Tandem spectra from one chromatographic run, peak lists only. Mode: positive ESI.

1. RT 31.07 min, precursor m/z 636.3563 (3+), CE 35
531.2952/59%
569.6315/29%
575.3149/100%
586.8034/10%
592.6315/24%
732.6566/30%
739.7684/12%
796.3423/59%
831.8223/24%
853.4106/14%
862.3140/66%
863.1819/13%
888.3477/64%
889.1215/12%

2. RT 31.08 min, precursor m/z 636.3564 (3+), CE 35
525.2562/9%
531.2162/63%
569.4940/38%
575.2274/100%
592.5344/26%
732.6939/37%
739.7881/19%
744.3445/20%
796.2574/54%
831.5790/16%
832.2089/7%
853.5843/20%
862.3057/72%
888.2883/69%

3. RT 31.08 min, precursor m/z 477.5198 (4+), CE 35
468.9258/3%
531.3813/21%
555.0200/10%
569.3923/2%
575.4235/2%
583.4140/2%
586.8140/13%
592.7023/100%
594.0916/2%
796.2873/10%
797.1434/3%

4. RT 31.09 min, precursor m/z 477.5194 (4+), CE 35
468.9961/3%
531.3974/25%
554.8780/10%
575.1985/4%
583.3810/3%
586.6022/12%
592.6052/100%
631.0080/3%
796.2549/15%

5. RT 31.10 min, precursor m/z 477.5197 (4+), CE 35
468.8390/3%
531.2057/25%
554.8317/10%
569.3705/4%
575.1464/3%
583.2236/3%
586.6639/16%
592.5157/100%
631.0226/3%
796.2069/15%

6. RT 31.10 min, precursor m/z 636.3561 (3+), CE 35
525.1945/11%
531.0549/29%
531.6680/36%
569.6402/36%
575.3447/100%
586.6108/10%
592.6210/24%
732.7087/30%
796.2651/50%
831.9172/23%
853.6479/17%
862.3055/67%
863.1342/11%
888.3745/60%

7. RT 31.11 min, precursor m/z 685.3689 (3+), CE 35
332.2340/19%
635.6452/38%
641.6094/100%
664.4042/23%
787.2737/19%
796.2364/68%
806.2154/85%
853.3908/34%
862.2900/64%
905.3408/49%
961.6552/60%
962.2621/34%
1979.5121/19%
1998.2444/22%

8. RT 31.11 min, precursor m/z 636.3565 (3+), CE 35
444.2951/7%
531.4492/47%
569.5840/27%
575.4809/100%
586.6957/8%
592.6315/19%
732.8149/28%
796.3857/38%
797.2361/12%
831.7485/12%
862.4239/43%
863.3475/11%
888.3887/45%
889.3167/20%

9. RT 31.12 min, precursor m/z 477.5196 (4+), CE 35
468.8929/4%
531.3030/26%
554.9164/9%
569.2812/3%
575.2713/4%
583.2953/3%
586.6297/12%
592.6362/100%
630.8261/2%
796.2716/14%

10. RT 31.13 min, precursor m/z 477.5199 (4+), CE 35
469.0204/4%
525.2211/2%
531.2065/26%
554.9172/10%
569.3322/3%
575.2399/4%
583.2758/3%
586.5688/15%
592.5363/100%
593.4127/3%
631.0965/2%
796.2458/21%

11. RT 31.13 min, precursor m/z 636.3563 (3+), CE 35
531.4271/48%
569.7459/29%
575.4774/100%
586.6781/9%
592.8228/24%
732.7451/29%
796.3835/37%
797.2584/11%
831.6716/12%
854.2133/8%
862.4094/55%
863.2565/16%
888.0397/20%
888.7468/44%

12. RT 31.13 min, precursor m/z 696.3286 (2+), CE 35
447.2648/37%
541.3184/24%
548.2504/18%
559.3644/63%
678.4233/93%
757.4883/11%
815.3902/11%
833.4231/100%
844.4587/26%
927.4522/13%
945.4736/72%
1106.5518/13%
1143.6310/16%
1244.6093/12%

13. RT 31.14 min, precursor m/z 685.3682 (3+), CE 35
444.2838/18%
635.8942/40%
641.8306/100%
796.0224/25%
796.8160/44%
806.2814/83%
807.2170/20%
853.5010/27%
862.3608/40%
863.2230/18%
905.3376/42%
961.6465/40%
962.4124/68%
1949.3785/20%

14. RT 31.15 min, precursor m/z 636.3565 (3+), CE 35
531.4136/54%
569.3359/13%
570.0035/14%
575.4108/100%
592.6083/20%
733.1419/15%
796.0571/24%
796.7467/29%
831.7642/15%
853.6483/13%
862.3144/48%
863.2791/12%
888.0894/35%
888.8689/31%

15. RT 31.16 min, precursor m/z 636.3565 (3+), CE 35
531.2435/31%
531.8676/12%
569.7422/28%
575.4747/100%
592.8585/19%
732.7179/26%
796.3367/39%
797.1081/14%
831.7798/16%
854.2666/9%
862.0986/23%
862.7524/38%
888.3176/46%
889.2670/19%

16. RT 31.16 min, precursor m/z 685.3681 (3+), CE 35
332.2127/23%
632.4368/35%
635.5889/32%
641.5211/73%
642.1527/70%
664.3383/27%
796.3687/72%
806.2999/100%
853.8322/45%
862.0867/36%
862.7383/54%
905.3467/51%
961.6226/64%
962.3069/54%

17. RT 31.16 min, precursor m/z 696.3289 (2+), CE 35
447.3365/33%
541.3585/18%
548.3860/18%
559.3463/59%
613.8480/14%
678.3931/67%
757.4528/10%
833.4350/100%
844.3842/21%
927.4676/11%
945.5291/64%
1106.4185/17%
1143.4069/11%
1244.6440/11%

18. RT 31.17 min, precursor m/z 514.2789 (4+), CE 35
505.8159/5%
538.0059/3%
603.7314/3%
604.3914/5%
632.8460/2%
635.7994/12%
641.8591/100%
796.2543/7%
797.1523/2%
1924.1155/4%
1936.7316/3%
1944.3151/2%
1961.5056/6%
1997.4060/2%

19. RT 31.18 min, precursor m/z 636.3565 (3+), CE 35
531.3322/54%
569.6531/33%
575.4059/100%
592.3466/11%
593.0984/15%
732.7441/29%
796.2784/41%
797.1121/11%
831.7184/12%
853.4846/9%
862.3281/66%
863.2397/14%
888.3449/61%
889.3414/14%

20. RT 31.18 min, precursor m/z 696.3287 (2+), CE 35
447.3217/41%
541.3432/19%
548.4390/16%
559.3779/77%
635.4110/13%
678.3763/91%
757.4457/11%
815.4866/8%
833.3981/100%
844.4600/25%
927.5156/11%
945.4392/76%
1106.4556/14%
1143.6147/12%

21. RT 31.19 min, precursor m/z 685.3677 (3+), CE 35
332.2083/21%
444.3089/18%
632.5056/19%
635.7679/46%
641.8504/100%
664.3371/27%
796.3710/65%
806.2662/82%
807.1525/24%
853.7666/37%
862.3592/59%
905.3347/40%
961.9319/87%
962.8325/31%

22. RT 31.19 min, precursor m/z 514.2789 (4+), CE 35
481.5735/2%
494.2430/2%
505.7542/4%
537.8930/3%
604.1682/9%
632.2705/2%
635.7966/12%
636.7026/3%
641.8445/100%
795.9888/3%
796.6046/2%
797.2812/3%
1922.3456/3%
1979.1254/4%

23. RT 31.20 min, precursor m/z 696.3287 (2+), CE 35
447.2568/41%
541.2761/21%
548.3363/15%
559.2860/70%
635.3726/11%
678.3775/68%
678.9886/24%
757.3538/16%
833.4088/100%
834.5224/10%
844.3873/17%
945.4536/70%
1143.5215/10%
1244.5184/11%

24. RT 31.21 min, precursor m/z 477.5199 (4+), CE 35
469.0478/4%
531.3373/24%
554.9415/11%
569.5153/2%
575.2120/2%
583.4008/2%
586.7266/14%
592.6751/100%
796.0486/8%
796.7228/10%
1828.6813/3%

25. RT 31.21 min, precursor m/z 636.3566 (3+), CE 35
444.3524/10%
531.4084/55%
569.6304/30%
575.4407/100%
592.5884/24%
732.6826/35%
796.3124/40%
797.1720/10%
832.2784/9%
853.5835/12%
862.3596/60%
863.2565/17%
888.0552/25%
888.7221/46%

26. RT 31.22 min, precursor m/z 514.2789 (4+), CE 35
481.5711/2%
505.9333/5%
604.0585/8%
632.3499/3%
635.8165/12%
641.8649/100%
796.3167/7%
797.1673/3%
1904.4705/2%
1971.0798/7%

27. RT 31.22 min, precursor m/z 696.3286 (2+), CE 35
447.3183/44%
541.3032/21%
548.3496/17%
559.2964/77%
635.2750/12%
678.5283/93%
757.4150/11%
833.4374/100%
844.3796/24%
927.4766/11%
945.4939/65%
1106.5182/14%
1143.4241/12%
1244.6373/13%

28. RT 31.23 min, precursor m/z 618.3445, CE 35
311.1603/9%
329.2280/16%
382.3221/6%
400.2275/18%
406.3485/8%
414.3334/10%
424.1969/49%
442.1688/60%
485.3612/14%
495.2832/72%
496.3891/17%
513.2544/100%
582.3619/8%
600.3896/83%

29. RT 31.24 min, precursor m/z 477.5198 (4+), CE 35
469.0296/6%
531.3381/27%
554.9550/10%
569.3082/2%
575.5112/3%
586.6914/15%
592.6782/100%
631.1539/3%
796.3237/14%
797.1991/2%

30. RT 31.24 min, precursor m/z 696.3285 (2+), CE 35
447.3450/45%
541.3719/24%
548.3844/23%
559.2513/67%
635.4069/13%
678.4094/79%
679.0550/32%
833.4299/100%
834.5389/16%
844.4284/27%
927.4577/13%
945.4603/77%
1106.4069/13%
1143.5728/11%

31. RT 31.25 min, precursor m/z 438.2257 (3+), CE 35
420.9089/12%
426.5804/100%
533.4618/4%
575.0540/6%
583.9666/14%

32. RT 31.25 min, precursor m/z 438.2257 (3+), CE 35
421.0241/15%
426.7167/100%
533.5496/5%
575.2132/4%
584.1635/11%

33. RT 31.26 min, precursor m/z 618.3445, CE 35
311.1792/7%
329.2637/11%
396.2040/7%
400.1019/24%
406.2224/9%
414.3670/7%
424.1896/48%
442.1387/60%
485.3174/16%
495.2339/66%
496.2491/13%
513.2217/100%
582.2997/10%
600.3327/98%

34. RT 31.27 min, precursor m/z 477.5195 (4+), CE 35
469.0420/3%
531.3547/21%
555.0402/9%
575.2919/3%
583.2812/2%
586.7081/13%
592.6917/100%
796.3329/12%

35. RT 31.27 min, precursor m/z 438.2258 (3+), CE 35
420.8872/12%
426.6059/100%
533.5505/4%
574.9534/3%
584.0209/11%

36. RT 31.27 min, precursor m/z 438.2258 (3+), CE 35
420.9044/15%
426.6307/100%
427.4674/2%
533.5690/5%
575.1268/4%
584.0846/13%

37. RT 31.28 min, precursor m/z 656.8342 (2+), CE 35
524.3254/4%
575.0775/3%
604.4138/4%
605.4197/13%
622.4249/6%
630.8381/3%
639.3015/16%
639.9361/11%
648.1908/100%
649.0499/4%
691.3896/21%
692.4888/3%
849.5156/3%
1048.4978/3%

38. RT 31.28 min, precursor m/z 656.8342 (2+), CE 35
524.2933/2%
535.7047/2%
604.6102/2%
605.4266/10%
606.4513/3%
622.4222/5%
639.3261/11%
640.1564/10%
648.2849/100%
649.1733/15%
691.4180/12%
692.5006/5%

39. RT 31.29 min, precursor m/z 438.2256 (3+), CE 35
420.8861/12%
426.5928/100%
533.3298/4%
575.0596/6%
584.0744/12%

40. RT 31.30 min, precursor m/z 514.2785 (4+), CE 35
481.4811/2%
494.3226/3%
505.7946/3%
537.8066/3%
604.0018/13%
632.3166/4%
635.7376/13%
641.7676/100%
642.7321/2%
796.2465/9%
1916.5626/2%
1968.5009/6%
1970.4197/2%
1991.5970/3%

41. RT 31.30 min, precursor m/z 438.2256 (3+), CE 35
420.9865/13%
426.6839/100%
427.6472/2%
533.5657/5%
575.1972/5%
584.1080/12%

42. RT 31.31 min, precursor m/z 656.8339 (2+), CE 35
575.1830/4%
604.3945/3%
605.3975/12%
606.4782/2%
622.4052/4%
639.3076/15%
640.0148/10%
648.2497/100%
691.3674/16%
692.4682/4%
828.4664/3%
1149.6241/2%

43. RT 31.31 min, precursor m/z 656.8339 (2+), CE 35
575.1566/3%
583.8926/2%
604.3904/3%
605.3982/11%
606.4490/4%
622.4185/6%
639.3369/10%
640.1644/13%
647.9601/51%
648.6133/100%
691.4310/16%
692.4764/5%
828.5005/2%
1048.6467/3%

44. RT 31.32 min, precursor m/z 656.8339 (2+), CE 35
575.2579/4%
604.6111/4%
605.4434/13%
606.4981/2%
622.4323/7%
639.3528/18%
640.0433/9%
648.1964/100%
648.9715/6%
691.4008/19%
692.4986/4%
828.5054/3%
1048.5891/3%
1149.5808/2%

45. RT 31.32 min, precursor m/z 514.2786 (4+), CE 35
332.1907/2%
505.7653/4%
538.1057/5%
604.0631/10%
632.3221/3%
635.7432/14%
641.7024/100%
796.0633/5%
796.7181/5%
1980.5671/3%

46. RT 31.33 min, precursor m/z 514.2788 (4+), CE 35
494.2530/3%
505.7891/4%
537.8665/5%
603.9825/10%
620.3074/2%
632.3834/6%
635.6661/13%
641.5939/100%
642.4951/3%
796.2582/14%
1940.0168/3%

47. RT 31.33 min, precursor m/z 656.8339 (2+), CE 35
535.4602/2%
575.3860/2%
604.4686/2%
605.4323/8%
606.5062/3%
622.4590/5%
639.2900/8%
640.0308/6%
640.6429/2%
648.2969/100%
649.0686/15%
691.4210/11%
692.4097/4%

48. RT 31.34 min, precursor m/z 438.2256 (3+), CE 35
421.0674/12%
426.7247/100%
533.5468/4%
575.1208/4%
583.8900/5%
584.5450/5%

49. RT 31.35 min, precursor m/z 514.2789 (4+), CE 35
481.6129/3%
505.7412/5%
537.9743/5%
603.9991/11%
620.3692/2%
632.3781/3%
635.7435/18%
641.7254/100%
796.0263/5%
796.6359/6%
1888.5364/3%

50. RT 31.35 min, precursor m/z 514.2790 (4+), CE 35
332.2345/3%
505.7139/7%
537.9254/6%
603.9429/11%
620.3956/2%
632.2515/4%
635.6220/15%
641.6179/100%
642.5488/4%
796.0237/8%
796.6427/5%
1987.8778/4%
1997.4938/3%
1999.2963/5%

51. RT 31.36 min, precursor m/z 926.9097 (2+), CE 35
781.4340/34%
882.4387/40%
905.3292/100%
948.3193/60%
1002.0666/42%
1002.8491/38%
1029.0344/49%
1030.4192/29%
1067.5811/38%
1070.0128/80%
1108.5255/56%
1399.5498/36%
1850.6444/45%
1852.5730/30%

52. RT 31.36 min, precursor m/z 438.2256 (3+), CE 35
420.6836/3%
421.3077/8%
426.7268/100%
533.6699/4%
575.5098/3%
584.1761/10%

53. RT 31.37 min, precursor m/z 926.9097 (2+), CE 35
274.0515/10%
292.0612/13%
635.5541/11%
657.2371/22%
700.2462/43%
722.7017/20%
781.1840/82%
845.7847/13%
905.3199/100%
948.2878/18%
1108.3956/61%
1270.5035/70%
1399.3809/82%
1561.4230/55%

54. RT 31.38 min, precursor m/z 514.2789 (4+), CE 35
332.2535/2%
481.4510/3%
494.1974/2%
505.7836/4%
537.9116/5%
603.9053/12%
632.2996/4%
635.5931/15%
641.0115/3%
641.6152/100%
642.4070/3%
796.2326/13%
1968.8191/2%

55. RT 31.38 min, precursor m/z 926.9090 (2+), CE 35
604.5164/64%
764.5072/61%
819.0634/81%
894.1389/84%
905.6691/75%
909.4818/46%
1002.0237/44%
1002.6877/47%
1103.4807/100%
1108.4402/57%
1270.3149/52%
1399.8024/93%
1795.0016/90%
1848.3586/100%

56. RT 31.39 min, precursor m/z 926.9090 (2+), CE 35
291.9563/12%
657.3176/25%
700.2033/40%
722.6978/10%
772.3452/10%
781.2277/56%
788.4167/13%
845.8535/13%
905.3789/100%
948.2737/12%
1108.5156/77%
1270.4113/61%
1399.5409/86%
1561.4196/54%

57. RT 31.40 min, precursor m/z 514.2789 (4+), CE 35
481.5677/3%
505.6522/4%
537.9312/5%
604.0307/6%
635.5948/11%
636.2194/7%
641.8002/100%
795.9473/2%
796.7871/6%
1928.0154/3%
1957.9310/5%
1964.6554/3%
1966.1886/11%
1974.4724/7%

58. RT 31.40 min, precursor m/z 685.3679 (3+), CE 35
332.2581/28%
635.6784/54%
641.5980/89%
642.2325/28%
796.2265/71%
805.9460/44%
806.6548/85%
853.3355/34%
862.3327/65%
905.2568/63%
961.9291/100%
962.7545/25%
1993.6639/39%
1998.5619/26%

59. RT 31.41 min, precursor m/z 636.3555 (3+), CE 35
525.1855/11%
531.2514/57%
569.5347/37%
575.2413/100%
586.6103/9%
592.6416/22%
732.6838/35%
739.6887/8%
796.3004/70%
808.4981/8%
831.7174/22%
853.7039/18%
862.3037/70%
888.2938/70%

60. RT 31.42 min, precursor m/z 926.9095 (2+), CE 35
495.1772/36%
642.2287/37%
868.3195/46%
870.5655/47%
880.6254/67%
890.6130/100%
901.5955/65%
983.4396/88%
1002.6833/55%
1109.5830/55%
1270.5505/36%
1401.4115/37%
1705.8400/46%
1854.2067/50%

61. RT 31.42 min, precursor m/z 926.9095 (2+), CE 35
292.0377/17%
495.2627/12%
635.6611/17%
657.1901/17%
700.3299/31%
781.2220/54%
859.2740/18%
868.1716/18%
905.5432/100%
948.2575/17%
1108.4170/77%
1270.5070/45%
1399.5723/91%
1561.5854/39%

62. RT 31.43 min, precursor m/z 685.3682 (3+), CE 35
332.1793/19%
632.3792/25%
635.7658/40%
641.5827/90%
642.2432/22%
664.3047/28%
796.3145/82%
806.2378/84%
807.1684/18%
853.8236/37%
862.3279/60%
905.2444/39%
961.8705/100%
962.7674/31%

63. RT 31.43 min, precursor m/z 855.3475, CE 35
425.0724/2%
523.2849/16%
541.3058/100%
543.3640/2%
611.2582/4%
621.2045/9%
639.3005/90%
641.2669/3%
757.4595/17%
837.4149/4%

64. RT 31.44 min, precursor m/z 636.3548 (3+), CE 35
531.2962/67%
569.4800/39%
575.2169/100%
584.1449/16%
586.5251/15%
592.5923/21%
732.7281/39%
778.4042/19%
796.2302/66%
831.5239/15%
832.1506/16%
853.7233/19%
862.3467/83%
888.3823/77%

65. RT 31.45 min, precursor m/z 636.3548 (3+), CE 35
531.3260/52%
569.5403/26%
575.3587/100%
584.1603/16%
586.5839/10%
592.5822/23%
627.6498/10%
732.6808/29%
796.2828/42%
831.8309/19%
862.3191/59%
863.1713/9%
888.0530/20%
888.6984/38%

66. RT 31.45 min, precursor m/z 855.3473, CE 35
523.2817/15%
541.3178/100%
543.2894/2%
611.3749/4%
621.2416/9%
639.2426/90%
641.2088/2%
757.4964/16%
837.4536/4%

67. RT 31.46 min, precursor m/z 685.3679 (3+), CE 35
332.2411/19%
635.7010/38%
641.7328/100%
664.4762/22%
796.0741/47%
796.7603/40%
805.9676/45%
806.7079/56%
853.7239/36%
862.0557/23%
862.8111/37%
905.2609/31%
961.8107/87%
962.6614/25%

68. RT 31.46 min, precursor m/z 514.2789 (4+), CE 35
505.8898/3%
537.8513/5%
604.0268/9%
632.5462/3%
635.7803/16%
641.7834/100%
796.3319/8%
797.1541/3%

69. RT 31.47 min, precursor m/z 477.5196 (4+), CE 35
469.1159/3%
531.2749/31%
548.9496/3%
554.9915/12%
569.4793/2%
575.3003/4%
583.3947/4%
586.5587/15%
592.6383/100%
631.0212/3%
796.3264/20%

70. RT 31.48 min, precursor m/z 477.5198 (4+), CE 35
468.8107/2%
525.1729/3%
531.2224/27%
548.8395/3%
554.8184/14%
569.2159/3%
575.2416/4%
583.2492/3%
586.5359/17%
592.5312/100%
593.2932/5%
630.8235/3%
796.1960/20%

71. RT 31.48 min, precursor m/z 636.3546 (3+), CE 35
494.2176/15%
531.4133/47%
569.6653/28%
575.3137/100%
584.1287/14%
592.8646/13%
732.6794/30%
778.4715/13%
796.3384/41%
831.8068/19%
853.4619/11%
862.3890/52%
888.3817/53%
889.1474/10%

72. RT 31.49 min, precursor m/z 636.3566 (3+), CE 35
494.4147/25%
531.2936/63%
569.4533/43%
575.2527/100%
584.1418/21%
592.4943/24%
732.4455/26%
733.1060/16%
778.4248/22%
796.2704/69%
831.4871/14%
853.6102/22%
862.3347/88%
888.3231/69%

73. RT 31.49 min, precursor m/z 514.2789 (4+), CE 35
494.3485/3%
505.9120/5%
537.7372/3%
538.4366/3%
604.0405/7%
632.3372/4%
635.8084/14%
641.8044/100%
643.2976/3%
796.0366/5%
796.7370/5%
1932.0675/6%
1951.0841/3%
1983.2875/3%

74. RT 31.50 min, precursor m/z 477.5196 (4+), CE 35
468.9282/3%
531.1926/30%
548.8915/3%
554.8731/13%
569.1783/3%
575.3109/3%
583.2582/4%
586.5419/15%
592.5573/100%
593.3503/2%
630.8895/3%
796.1866/18%

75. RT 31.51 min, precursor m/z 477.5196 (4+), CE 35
468.9790/3%
525.1739/2%
531.2480/28%
554.9011/12%
569.4240/3%
575.2566/3%
583.3917/2%
586.6190/16%
592.6390/100%
631.0876/3%
796.0543/8%
796.7630/8%

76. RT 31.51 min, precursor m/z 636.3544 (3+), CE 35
494.2327/15%
531.3237/44%
569.5705/29%
575.3403/100%
583.7025/15%
592.5038/14%
732.6372/26%
778.4357/13%
796.2675/56%
831.7985/17%
862.0825/34%
862.7341/36%
888.3376/66%
889.1657/14%

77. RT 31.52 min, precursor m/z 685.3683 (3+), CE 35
632.3652/17%
635.6257/35%
641.6423/77%
664.3181/20%
796.2897/67%
806.2328/70%
853.5229/20%
862.2485/60%
905.1165/19%
905.7413/21%
961.8713/100%
1950.0699/38%
1968.9447/19%
1998.0062/20%

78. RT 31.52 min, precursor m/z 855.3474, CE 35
327.0933/3%
523.3445/15%
541.3969/100%
611.2359/5%
621.2753/9%
639.3066/91%
739.3329/2%
757.3768/16%
837.3803/6%

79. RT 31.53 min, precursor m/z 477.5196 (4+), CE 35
468.8598/3%
531.2344/30%
549.0273/2%
554.8373/13%
569.2818/2%
575.2711/3%
583.3159/3%
586.5566/15%
592.5812/100%
630.9747/4%
796.2224/17%

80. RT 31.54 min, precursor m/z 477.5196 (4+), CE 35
468.8697/3%
531.2648/28%
554.9512/10%
575.2565/4%
583.3913/4%
586.6834/15%
592.6155/100%
796.2261/15%

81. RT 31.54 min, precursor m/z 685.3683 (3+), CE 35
332.2142/23%
632.0634/21%
635.5948/45%
641.6135/100%
664.3255/28%
796.2783/76%
806.2132/85%
853.5582/45%
862.3056/67%
905.0004/21%
905.6287/21%
961.8925/96%
1953.6559/28%
1957.3124/18%

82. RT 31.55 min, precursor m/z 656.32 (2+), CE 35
340.1996/6%
393.2023/4%
411.3328/12%
455.4221/4%
472.3729/22%
496.3604/7%
506.3984/16%
524.3170/100%
569.4020/6%
621.4249/3%
638.4998/10%
639.3886/17%
648.1441/5%

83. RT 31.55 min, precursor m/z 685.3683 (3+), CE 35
332.2864/17%
632.2443/21%
635.7292/34%
641.8371/100%
664.3367/23%
787.2294/14%
796.3337/69%
806.3481/91%
807.1415/17%
853.8219/29%
862.3882/43%
905.2836/40%
961.9070/85%
962.8818/19%

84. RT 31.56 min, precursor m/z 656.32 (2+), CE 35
340.1667/6%
393.2133/3%
411.2303/12%
455.3252/4%
472.3729/21%
496.3978/5%
506.3832/14%
524.3294/100%
569.3595/4%
638.5980/14%
639.3869/17%
648.1772/4%

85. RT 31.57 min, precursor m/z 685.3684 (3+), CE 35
332.1869/21%
632.2302/21%
635.6957/35%
641.6658/100%
664.3224/20%
787.2943/16%
796.3166/71%
806.2513/100%
853.4526/25%
854.0596/20%
862.2910/64%
905.2629/37%
961.7858/98%
1998.6144/15%

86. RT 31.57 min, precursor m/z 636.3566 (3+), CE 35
531.5266/52%
569.5491/29%
575.3659/100%
584.1258/9%
592.7676/25%
732.7547/33%
796.3211/35%
797.1582/14%
831.8033/20%
853.5259/11%
862.3511/57%
863.2563/13%
888.2018/43%
888.9092/35%

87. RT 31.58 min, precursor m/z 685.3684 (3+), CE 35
632.4977/36%
635.7933/54%
641.6575/100%
642.2783/46%
796.8049/62%
805.9545/52%
806.7347/91%
853.5122/37%
854.2943/36%
862.3410/82%
905.3932/57%
961.5655/63%
962.2914/92%
1992.1146/40%

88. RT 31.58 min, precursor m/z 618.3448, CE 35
311.1548/8%
329.0942/14%
396.3082/6%
400.1440/18%
406.2244/8%
414.1720/10%
424.1597/51%
442.1582/66%
485.2846/13%
495.2131/67%
496.3461/16%
513.3200/99%
582.4506/8%
600.3134/100%

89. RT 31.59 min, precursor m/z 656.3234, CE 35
227.0281/2%
340.2893/4%
393.2975/4%
411.2738/13%
455.3373/3%
472.3071/19%
496.3660/7%
506.3308/13%
524.3455/100%
569.4329/6%
621.3801/2%
638.5269/11%
639.3970/17%

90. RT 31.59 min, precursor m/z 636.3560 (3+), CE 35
531.0197/26%
531.6594/40%
569.6195/34%
575.3710/100%
592.5147/22%
732.6538/33%
796.3014/49%
797.1917/17%
831.8193/20%
853.3992/11%
862.3793/61%
863.3629/15%
888.2801/56%
889.2951/25%

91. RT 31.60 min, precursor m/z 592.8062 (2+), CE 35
494.3618/100%
495.4468/19%
511.1198/9%
519.8622/9%
575.3406/14%
575.9738/10%
584.2444/72%
691.4156/85%
692.4340/25%
809.4789/13%
937.5464/22%
938.6457/11%
1038.5621/23%
1039.6802/11%

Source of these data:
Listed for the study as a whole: food metagenome, blank sample
Instrument: LTQ-FT (Thermo Fisher Scientific)
Run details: food: Yogurt; organism: food metagenome
Study: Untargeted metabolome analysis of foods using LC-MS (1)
